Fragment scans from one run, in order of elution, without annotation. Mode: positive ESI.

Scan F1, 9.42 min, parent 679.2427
677.5256 / 123
663.4400 / 56
397.3008 / 44
391.3138 / 39
383.1417 / 52
366.1375 / 249
365.1348 / 1000
338.1064 / 221
337.1042 / 434
269.1724 / 39
226.9557 / 41
214.1544 / 41
145.1025 / 46
122.0680 / 39

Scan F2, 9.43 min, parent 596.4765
297.1963 / 75
296.1925 / 393
295.1896 / 1000
293.1715 / 86
279.2327 / 100
279.1915 / 116
277.1778 / 360
214.1140 / 68
213.1107 / 223
183.0999 / 267
167.1057 / 133
165.0906 / 72
153.0910 / 72
151.1088 / 70

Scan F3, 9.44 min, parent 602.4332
600.4208 / 217
599.4280 / 333
555.4284 / 174
388.7790 / 181
365.1378 / 225
317.1691 / 1000
311.2881 / 239
283.2808 / 181
281.2377 / 181
265.9624 / 217
231.2046 / 297
183.0935 / 188
179.1806 / 174
93.0680 / 167

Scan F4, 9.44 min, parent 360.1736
164.0763 / 159
163.0744 / 1000
105.0328 / 320

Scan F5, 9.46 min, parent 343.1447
341.2957 / 74
341.2551 / 48
341.0488 / 59
327.1891 / 74
324.1966 / 74
235.9142 / 70
164.0792 / 162
163.0746 / 1000
147.0864 / 74
133.0871 / 92
123.0408 / 89
107.0833 / 70
106.0345 / 81
105.0348 / 229

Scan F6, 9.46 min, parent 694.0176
692.4526 / 406
692.2027 / 551
691.8711 / 638
691.5912 / 420
691.5170 / 493
691.4758 / 536
685.0138 / 551
657.4504 / 478
365.1374 / 478
231.1930 / 870
209.1533 / 406
173.1516 / 1000
117.0898 / 507
115.1103 / 710

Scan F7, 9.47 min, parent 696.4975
694.5314 / 412
694.4820 / 87
694.1448 / 85
694.0312 / 1000
693.5315 / 934
685.5153 / 174
685.0169 / 146
311.2080 / 85
233.1757 / 124
202.1003 / 73
175.1304 / 176
173.1525 / 153
167.1039 / 80
117.0910 / 96

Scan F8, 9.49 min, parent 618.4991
616.4622 / 119
396.3679 / 735
395.3658 / 1000
321.1932 / 99
312.9904 / 95
262.1793 / 99
247.2421 / 103
195.0988 / 123
185.0808 / 99
173.1302 / 95
159.1143 / 95
145.1008 / 111
123.0431 / 107
121.1013 / 130

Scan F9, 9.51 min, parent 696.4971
694.5338 / 365
694.0322 / 1000
693.5292 / 961
685.5193 / 68
685.0152 / 96
357.2869 / 31
233.1754 / 31
173.1521 / 137
117.0907 / 101
115.1109 / 71

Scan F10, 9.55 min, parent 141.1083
135.0645 / 202
128.9792 / 185
123.0606 / 176
118.9665 / 193
116.9712 / 160
113.0883 / 176
112.0871 / 1000

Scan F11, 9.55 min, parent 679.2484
677.5178 / 57
676.4962 / 55
663.4452 / 41
366.1378 / 222
365.1350 / 1000
339.1053 / 41
338.1059 / 121
337.1030 / 518
309.2738 / 32

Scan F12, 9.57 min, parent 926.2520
924.2593 / 116
924.0189 / 160
923.0134 / 661
922.0095 / 1000
891.2382 / 111
790.9847 / 122
789.9887 / 271
429.0883 / 132
372.1035 / 170
371.1015 / 119
359.0277 / 127
355.0678 / 116
299.0595 / 291
247.9333 / 134

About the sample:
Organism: Homo sapiens
MS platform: maXis
This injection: material: skin swab
Data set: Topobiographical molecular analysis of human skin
